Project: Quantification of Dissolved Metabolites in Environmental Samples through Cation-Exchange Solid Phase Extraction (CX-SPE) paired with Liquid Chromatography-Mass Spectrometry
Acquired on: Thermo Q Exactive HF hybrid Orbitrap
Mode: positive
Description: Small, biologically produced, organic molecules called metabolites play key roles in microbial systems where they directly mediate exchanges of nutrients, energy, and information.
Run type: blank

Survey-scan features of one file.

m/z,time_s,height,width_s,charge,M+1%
428.276,10,6.6e5,10,1,26
100.113,10,4.5e5,17,-,-
177.055,10,3.5e5,12,1,11
257.153,10,3.3e5,10,1,10
194.085,10,3.3e5,69,1,11
341.104,10,3.1e5,10,-,-
269.035,10,2.7e5,12,-,-
441.271,10,2.6e5,79,1,25
309.041,11,4.2e6,61,1,4
93.022,11,1.7e6,25,-,-
354.099,11,8.9e5,25,1,6
95.019,12,5.7e5,25,-,-
104.071,13,3.4e5,28,-,-
92.037,15,2.7e6,714,-,-
62.982,19,1.5e5,87,-,-
130.159,21,2.4e5,27,-,-
340.083,22,2.1e5,80,-,-
93.041,24,1.7e5,42,-,-
128.954,24,2.7e5,77,-,-
212.033,26,1.3e5,80,-,-
87.056,28,4.1e5,46,-,-
367.094,30,9.7e6,81,-,-
60.045,30,2.5e5,4,-,-
91.030,33,2.9e5,48,-,-
130.159,39,2.7e5,24,-,-
110.072,53,1.9e5,52,-,-
111.092,54,2.2e5,124,-,-
105.045,57,1.4e5,17,-,-
91.030,63,2.7e5,11,-,-
118.087,63,2.1e5,10,-,-
445.165,67,4.6e5,96,1,17
87.056,67,3.3e5,247,-,-
429.016,72,1.7e5,57,-,-
368.099,72,6.1e5,80,-,-
214.099,72,2.2e5,77,-,-
411.989,72,1.9e5,79,-,-
336.196,82,1.0e6,8,1,24
721.507,83,1.4e5,9,1,56
386.153,86,1.8e5,7,1,31
328.100,87,1.7e6,8,1,20
236.165,87,1.3e5,8,-,-
283.133,88,6.7e5,8,1,19
341.186,88,2.4e5,7,1,24
432.238,88,1.3e5,21,1,19
265.122,88,5.9e5,8,1,19
328.191,88,4.3e5,8,1,21
341.219,88,1.3e5,7,-,-
280.133,89,1.7e6,7,1,19
237.127,89,4.6e5,7,1,17
473.265,89,3.0e5,11,1,27
227.103,89,2.1e5,7,1,12
328.223,89,1.3e5,7,-,-
237.091,91,6.6e5,6,1,15
255.102,91,4.2e5,6,1,17
255.159,91,1.5e5,7,-,-
300.159,91,1.3e5,7,-,-
358.122,93,4.2e5,8,1,21
300.069,95,6.4e6,7,1,17
269.154,95,1.9e5,14,1,18
163.075,96,2.6e5,11,-,-
101.060,96,1.6e5,10,-,-
239.128,96,1.5e5,11,-,-
183.078,98,1.8e6,7,1,6
98.985,98,8.5e5,7,-,-
155.047,98,2.3e5,7,-,-
140.011,98,2.2e5,7,-,-
158.154,99,1.4e5,12,-,-
224.186,100,1.7e5,7,-,-
199.181,100,1.5e6,12,1,13
207.159,100,4.9e5,7,1,10
257.234,100,1.3e5,12,-,-
251.185,101,3.6e5,10,1,13
217.107,101,2.5e5,8,-,-
228.196,101,1.8e5,494,-,-
163.133,102,1.9e7,7,1,9
180.159,102,3.2e6,6,1,8
107.071,102,2.9e6,7,1,5
89.060,102,1.3e6,7,1,4
130.086,102,4.5e5,8,-,-
144.138,102,4.2e5,8,1,11
142.123,102,3.9e5,7,1,11
185.115,102,3.0e5,6,-,-
101.097,102,2.6e5,7,-,-
149.060,102,2.2e5,9,-,-
230.175,102,1.8e5,7,-,-
208.191,103,2.8e5,8,-,-
222.149,103,2.1e5,7,1,22
83.086,103,1.8e5,8,-,-
173.165,103,1.4e5,10,-,-
226.180,105,5.2e5,9,1,13
244.191,105,3.7e5,15,1,14
302.244,105,1.7e5,9,-,-
171.149,106,7.3e6,9,1,10
194.118,106,4.2e5,11,-,-
130.123,106,1.5e5,10,-,-
196.170,107,1.1e7,12,1,13
73.065,107,8.6e5,7,1,5
254.223,107,8.0e5,10,1,13
149.117,107,6.9e5,7,-,-
198.185,107,4.7e5,13,1,13
229.203,107,3.8e5,8,1,13
178.123,107,1.6e5,206,-,-
105.045,107,1.2e5,36,-,-
179.128,108,1.3e5,6,-,-
179.064,109,4.4e5,8,1,11
194.154,110,8.5e5,11,1,13
432.281,110,2.8e5,11,1,20
182.154,110,2.5e5,12,1,11
122.097,110,1.3e5,40,-,-
144.102,110,1.2e5,9,-,-
184.170,111,2.6e7,11,1,12
388.254,111,5.4e5,10,1,20
193.144,111,4.5e5,7,-,-
208.133,111,3.3e5,7,1,14
187.075,111,2.1e5,8,1,14
242.223,111,2.0e5,10,-,-
238.201,111,1.8e5,7,-,-
210.170,111,1.4e5,7,-,-
117.091,111,1.2e5,11,-,-
302.196,111,2.8e5,6,1,14
139.075,111,1.8e5,7,-,-
215.053,111,1.5e5,12,1,21
176.107,111,1.5e5,13,-,-
135.102,112,8.2e5,6,1,6
195.124,112,6.7e5,6,1,10
136.087,112,2.0e5,9,-,-
344.228,113,8.4e5,9,1,13
165.113,113,2.8e5,7,-,-
212.164,113,1.7e5,9,-,-
173.060,114,1.2e6,8,1,15
162.091,116,1.4e5,11,-,-
327.201,116,1.4e5,9,-,-
165.102,116,1.2e5,18,-,-
166.086,117,1.2e6,7,1,11
300.202,117,9.4e5,7,1,12
187.144,117,5.7e5,8,1,10
283.175,117,5.1e5,7,1,10
124.112,117,2.0e5,8,-,-
188.107,117,1.4e5,16,-,-
152.107,118,2.4e5,10,-,-
126.092,118,2.3e5,8,-,-
169.134,118,1.3e5,8,-,-
317.128,120,1.8e6,6,1,13
296.046,120,7.1e5,254,-,-
244.986,120,4.0e5,7,1,10
184.133,120,3.1e5,14,1,12
428.276,120,2.9e5,21,1,26
441.271,120,1.8e5,438,1,27
286.012,120,1.8e5,6,-,-
218.048,120,1.4e5,4,-,-
148.076,120,1.4e5,9,-,-
456.073,120,1.3e5,8,1,31
167.107,121,1.5e5,10,-,-
239.149,123,1.7e6,6,1,11
256.176,123,5.7e5,6,1,11
453.344,123,1.5e5,17,1,32
80.050,124,4.4e5,12,-,-
100.076,124,1.6e6,7,1,5
117.103,124,1.1e6,7,1,5
174.113,124,1.2e5,8,-,-
172.133,125,3.4e5,10,1,11
140.107,125,2.2e5,11,-,-
112.076,127,1.9e5,20,-,-
198.149,127,1.8e5,22,-,-
114.092,128,5.9e6,6,1,7
195.123,128,2.3e6,6,1,8
303.112,128,4.2e5,6,1,12
212.149,128,3.0e5,5,-,-
194.064,128,2.0e5,8,-,-
240.181,128,1.7e5,6,-,-
157.076,128,1.5e5,9,-,-
230.970,128,1.5e5,6,-,-
138.091,129,4.4e5,14,1,9
214.050,130,1.9e5,8,1,16
160.076,132,1.8e5,12,-,-
200.071,132,1.5e5,9,-,-
158.118,134,7.0e5,6,1,8
125.071,134,3.1e5,30,-,-
239.139,134,2.9e5,6,-,-
137.071,134,1.9e5,7,-,-
146.060,134,1.7e5,7,-,-
285.229,134,1.4e5,6,-,-
358.207,134,1.4e5,6,-,-
166.086,135,3.3e6,4,1,10
140.034,135,1.1e6,4,1,8
211.144,135,5.6e5,4,-,-
180.102,135,5.1e5,6,-,-
124.076,135,5.0e5,5,-,-
122.024,135,4.4e5,4,-,-
110.060,135,4.3e5,7,-,-
421.093,135,4.2e5,6,1,25
227.175,135,4.2e5,6,1,11
156.102,135,3.2e5,6,-,-
225.135,135,2.8e5,5,-,-
98.061,135,1.9e5,5,-,-
172.097,135,1.8e5,6,-,-
142.086,135,1.7e5,26,-,-
132.102,135,1.6e5,7,-,-
190.086,135,1.6e5,5,-,-
196.097,135,1.5e5,6,-,-
136.076,135,1.5e5,6,-,-
103.087,135,1.4e5,7,-,-
210.113,135,1.3e5,6,-,-
200.128,135,1.3e5,14,-,-
182.118,135,1.3e5,15,-,-
208.097,135,1.3e5,12,-,-
139.087,135,1.2e5,19,-,-
187.144,135,1.2e5,4,-,-
152.071,136,2.2e6,4,1,9
151.097,136,2.0e6,4,-,-
174.055,136,1.4e6,4,-,-
174.113,136,9.7e5,4,-,-
144.102,136,8.0e5,6,1,8
168.123,136,6.8e5,4,-,-
228.123,136,4.3e5,4,-,-
74.061,136,3.9e5,11,-,-
197.129,136,3.6e5,4,-,-
186.113,136,3.1e5,5,-,-
196.154,136,3.1e5,4,-,-
199.108,136,2.9e5,5,-,-
168.102,136,2.2e5,5,-,-
135.097,136,2.1e5,8,-,-
194.081,136,1.9e5,4,-,-
89.060,136,1.8e5,4,-,-
154.086,136,1.5e5,5,-,-
224.128,136,1.4e5,5,-,-
191.070,136,1.3e5,4,-,-
124.087,137,2.8e6,6,1,6
125.082,137,9.5e5,6,1,5
138.055,137,5.8e5,5,-,-
170.118,137,5.1e5,6,-,-
142.098,137,2.0e5,9,-,-
187.108,137,1.8e5,6,-,-
142.123,137,1.6e5,5,-,-
253.128,137,1.5e5,4,-,-
380.174,137,1.3e5,8,-,-
171.113,138,2.2e6,568,-,-
188.128,138,3.2e5,6,-,-
246.181,138,2.2e5,5,-,-
110.072,139,3.0e5,35,1,8
250.051,140,3.7e5,36,-,-
96.064,140,1.7e5,49,-,-
445.165,144,7.5e5,30,1,17
111.056,144,1.7e5,365,-,-
225.207,145,1.9e5,55,1,16
420.121,145,1.2e5,32,-,-
125.082,151,2.8e5,4,1,6
130.159,151,2.5e5,283,-,-
60.045,152,3.1e5,187,-,-
172.076,152,6.6e5,28,-,-
368.099,153,6.5e5,653,-,-
96.045,153,3.8e5,13,1,7
340.083,154,2.2e5,654,-,-
89.072,157,1.4e5,26,-,-
128.954,158,1.7e5,40,-,-
309.041,163,2.3e6,320,1,4
354.099,163,3.3e5,192,-,-
367.094,164,1.1e7,742,-,-
382.130,164,2.1e5,194,-,-
105.045,170,1.2e5,27,-,-
250.941,172,1.5e6,6,1,5
429.016,172,1.4e6,14,1,7
353.936,172,7.6e5,12,1,4
258.087,172,6.2e5,7,1,6
237.911,172,3.7e5,7,-,-
370.963,172,3.5e5,14,-,-
397.974,172,3.2e5,14,-,-
254.938,172,3.1e5,6,-,-
678.997,172,1.8e5,14,-,-
149.014,172,1.6e5,11,-,-
442.869,172,1.6e5,7,-,-
399.972,172,1.5e5,19,-,-
185.945,172,1.5e5,9,-,-
444.867,172,1.3e5,7,-,-
257.152,172,1.3e5,98,-,-
519.947,172,1.2e5,7,-,-
144.982,173,5.3e6,9,1,4
233.915,173,2.0e6,6,1,6
411.989,173,1.7e6,13,1,6
162.009,173,1.2e6,9,1,6
456.027,173,5.8e5,14,1,9
324.846,173,5.5e5,6,-,-
341.872,173,4.2e5,6,-,-
500.922,173,3.9e5,7,1,8
322.848,173,3.8e5,6,-,-
339.874,173,3.0e5,6,-,-
267.968,173,2.8e5,6,-,-
179.035,173,2.8e5,9,-,-
269.966,173,2.6e5,6,-,-
326.844,173,2.4e5,6,-,-
97.040,173,2.2e5,14,-,-
372.961,173,1.8e5,13,-,-
343.871,173,1.8e5,6,-,-
147.055,173,1.6e5,24,-,-
189.020,173,1.6e5,9,-,-
181.033,173,1.6e5,8,-,-
517.949,173,1.4e5,7,-,-
103.956,173,1.4e5,8,-,-
96.045,177,3.0e5,18,-,-
121.040,179,3.3e5,16,-,-
69.045,180,1.6e5,13,-,-
85.077,181,3.5e5,6,-,-
130.086,185,4.1e5,32,-,-
125.082,186,4.4e5,44,-,-
121.040,186,3.3e5,30,-,-
139.050,187,2.5e5,47,1,10
85.077,192,4.8e5,4,-,-
103.087,192,1.5e5,4,-,-
102.092,194,2.3e5,158,-,-
124.040,195,3.9e5,27,1,9
105.045,202,1.3e5,10,-,-
73.077,204,1.8e5,199,-,-
150.113,209,1.9e5,16,-,-
120.056,213,5.8e5,16,1,6
124.040,213,3.6e5,10,-,-
75.056,215,3.3e5,470,-,-
170.100,216,1.5e5,21,-,-
171.084,217,2.6e6,21,1,8
153.074,217,1.6e6,21,1,9
124.040,217,4.1e5,6,-,-
128.954,218,1.5e5,54,-,-
131.082,218,1.3e5,16,-,-
172.091,222,1.5e5,12,-,-
105.045,224,1.2e5,8,-,-
154.080,224,1.2e5,16,-,-
125.082,226,4.3e5,210,-,-
110.072,232,2.1e5,38,-,-
102.055,232,1.5e5,14,-,-
60.045,233,2.9e5,31,1,10
150.113,234,2.0e6,5,1,7
111.092,234,3.8e5,6,-,-
132.102,234,1.6e5,6,-,-
128.954,234,1.5e5,57,-,-
116.071,236,6.7e6,19,1,5
444.380,236,1.7e5,380,-,-
98.061,237,3.6e5,20,1,7
91.030,245,3.0e5,346,-,-
105.045,246,1.3e5,13,-,-
110.060,251,1.8e5,27,-,-
115.087,257,3.3e5,26,1,6
105.045,262,1.3e5,37,-,-
85.077,264,4.7e5,4,-,-
98.072,264,2.3e5,51,-,-
272.970,278,2.0e5,305,1,15
117.066,283,9.9e5,13,1,5
112.062,283,2.0e5,13,-,-
99.056,285,2.7e5,11,-,-
99.056,287,2.7e5,9,-,-
98.072,290,2.5e5,31,-,-
122.072,290,1.4e5,5,-,-
93.041,295,1.7e5,298,-,-
276.196,299,2.2e5,428,-,-
96.045,305,1.0e7,17,1,5
136.062,307,1.4e5,24,-,-
180.109,309,5.0e5,26,-,-
383.218,309,3.2e5,291,1,20
257.153,309,2.2e5,19,1,11
313.176,309,1.3e5,417,-,-
107.967,310,4.4e5,26,-,-
250.988,312,2.7e6,327,-,-
117.114,312,7.2e5,27,1,5
319.055,312,3.4e5,30,-,-
265.004,312,2.5e5,246,-,-
400.244,312,2.1e5,291,1,23
268.014,312,1.6e5,329,-,-
530.143,312,1.5e5,29,-,-
404.033,312,1.3e5,26,-,-
60.045,313,2.7e5,135,-,-
128.131,318,1.7e5,12,-,-
174.137,319,2.6e5,12,1,10
81.045,333,2.0e5,292,-,-
132.102,358,1.3e5,31,-,-
128.954,365,1.4e5,77,-,-
93.041,367,1.6e5,24,-,-
61.040,381,5.5e5,12,-,-
93.041,382,1.5e5,14,-,-
445.165,383,6.1e5,78,1,16
139.050,384,1.5e5,20,-,-
102.092,386,2.2e5,113,-,-
110.072,387,2.1e5,148,-,-
130.159,395,2.5e5,151,-,-
93.041,395,1.4e5,30,-,-
457.069,397,1.7e5,20,1,20
213.099,399,2.7e6,612,1,11
188.092,399,6.3e5,14,1,8
423.183,399,6.2e5,307,-,-
245.981,399,3.4e5,16,1,7
318.123,399,3.3e5,12,1,14
287.007,399,2.4e5,15,1,11
202.017,399,1.6e5,9,-,-
60.058,403,2.8e5,406,-,-
125.082,407,3.7e5,15,-,-
225.207,408,1.7e5,109,-,-
60.045,411,3.0e5,29,-,-
132.102,413,1.7e5,19,-,-
91.030,420,2.6e5,112,-,-
95.061,422,3.0e6,238,-,-
118.087,422,2.4e5,361,-,-
60.045,422,3.0e5,10,-,-
60.045,427,3.4e5,5,-,-
